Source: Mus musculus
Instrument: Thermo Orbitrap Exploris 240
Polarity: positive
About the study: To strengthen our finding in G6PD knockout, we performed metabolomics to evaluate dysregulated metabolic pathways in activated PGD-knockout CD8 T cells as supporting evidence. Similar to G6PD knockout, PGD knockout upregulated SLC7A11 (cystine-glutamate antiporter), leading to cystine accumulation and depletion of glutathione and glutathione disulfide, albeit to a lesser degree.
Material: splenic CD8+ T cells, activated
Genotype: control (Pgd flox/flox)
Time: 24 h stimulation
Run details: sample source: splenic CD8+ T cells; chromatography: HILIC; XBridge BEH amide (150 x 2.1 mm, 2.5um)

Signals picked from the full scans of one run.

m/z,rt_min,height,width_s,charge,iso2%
274.183,2.33,1.7e5,4,-,-
212.149,2.33,1.6e5,11,-,-
642.212,2.33,1.6e5,6,-,-
449.149,2.33,1.5e5,4,-,-
670.469,2.33,1.5e5,7,1,-
685.437,2.33,1.3e5,7,-,-
648.274,2.33,1.1e5,5,-,-
484.309,2.33,1.1e5,4,-,-
652.450,2.33,9.8e4,6,-,-
716.229,2.33,8.5e4,6,-,-
740.504,2.33,8.3e4,5,-,-
257.178,2.33,8.3e4,11,-,-
607.392,2.33,8.2e4,6,-,-
790.249,2.33,4.9e4,5,-,-
490.390,2.34,5.8e5,7,1,-
544.392,2.34,4.2e5,6,1,-
554.441,2.34,2.2e5,6,-,-
568.192,2.34,2.1e5,6,1,-
586.439,2.34,1.7e5,6,-,-
637.305,2.34,1.4e5,7,-,-
559.396,2.34,1.3e5,5,-,-
536.166,2.34,1.2e5,10,-,-
669.223,2.34,1.2e5,5,-,-
624.419,2.34,1.1e5,6,-,-
576.419,2.34,1.1e5,5,-,-
566.440,2.34,9.3e4,4,-,-
696.476,2.34,8.6e4,5,-,-
712.470,2.34,8.6e4,5,-,-
522.380,2.34,8.6e4,4,-,-
460.364,2.34,8.5e4,5,-,-
520.434,2.34,8.0e4,5,-,-
690.284,2.34,7.4e4,5,-,-
480.405,2.34,7.2e4,5,-,-
508.437,2.34,6.3e4,5,-,-
548.302,2.36,6.9e5,6,1,-
398.363,2.36,6.7e5,6,1,-
167.034,2.36,6.6e5,6,-,-
576.333,2.36,6.5e5,6,1,-
379.355,2.36,6.3e5,6,1,-
393.370,2.36,5.6e5,6,-,-
537.150,2.36,5.4e5,5,1,25
368.389,2.36,4.3e5,6,1,-
499.334,2.36,4.1e5,6,1,90
413.267,2.36,4.1e5,6,1,-
299.258,2.36,4.1e5,6,-,-
531.275,2.36,4.0e5,6,1,-
429.373,2.36,3.9e5,7,1,-
473.319,2.36,3.6e5,7,1,-
402.373,2.36,3.5e5,6,1,-
490.345,2.36,3.0e5,6,-,-
442.354,2.36,3.0e5,6,1,-
260.168,2.36,2.8e5,4,-,-
519.139,2.36,2.8e5,8,1,26
396.420,2.36,2.7e5,6,-,-
516.361,2.36,2.3e5,5,-,-
261.148,2.36,2.2e5,5,-,-
479.444,2.36,2.1e5,6,-,-
494.173,2.36,2.0e5,5,-,-
424.452,2.36,2.0e5,6,-,-
537.486,2.36,1.8e5,7,-,-
477.428,2.36,1.6e5,6,-,-
692.300,2.36,1.6e5,8,-,-
227.658,2.36,1.5e5,9,-,-
704.195,2.36,1.5e5,4,-,-
505.447,2.36,1.4e5,5,-,-
491.444,2.36,1.4e5,6,1,-
572.423,2.36,1.3e5,5,-,-
392.271,2.36,1.2e5,4,-,-
530.377,2.36,1.1e5,4,-,-
475.298,2.36,1.1e5,6,-,-
452.483,2.36,1.0e5,8,-,-
515.329,2.36,1.0e5,5,-,-
392.302,2.36,1.0e5,4,-,-
708.295,2.36,9.8e4,5,-,-
658.543,2.36,9.5e4,7,-,-
634.541,2.36,9.5e4,5,-,-
357.300,2.36,9.4e4,4,-,-
135.101,2.36,9.3e4,13,-,-
410.436,2.36,9.2e4,5,-,-
660.558,2.36,7.6e4,6,-,-
442.405,2.36,7.3e4,7,-,-
354.373,2.37,5.1e5,6,1,-
370.332,2.37,3.9e5,7,1,-
365.339,2.37,3.7e5,6,-,-
374.342,2.37,3.7e5,6,1,-
998.760,2.37,3.6e5,4,1,-
313.274,2.37,3.3e5,6,-,-
403.233,2.37,3.0e5,6,-,-
463.449,2.37,2.8e5,8,-,-
366.323,2.37,2.4e5,6,-,-
480.368,2.37,2.1e5,7,-,-
330.301,2.37,1.9e5,5,-,-
396.384,2.37,1.8e5,5,-,-
405.264,2.37,1.7e5,5,-,-
476.359,2.37,1.7e5,4,-,-
382.405,2.37,1.6e5,6,-,-
450.322,2.37,1.6e5,6,-,-
353.342,2.37,1.5e5,5,-,-
421.366,2.37,1.5e5,6,-,-
474.313,2.37,1.4e5,4,-,-
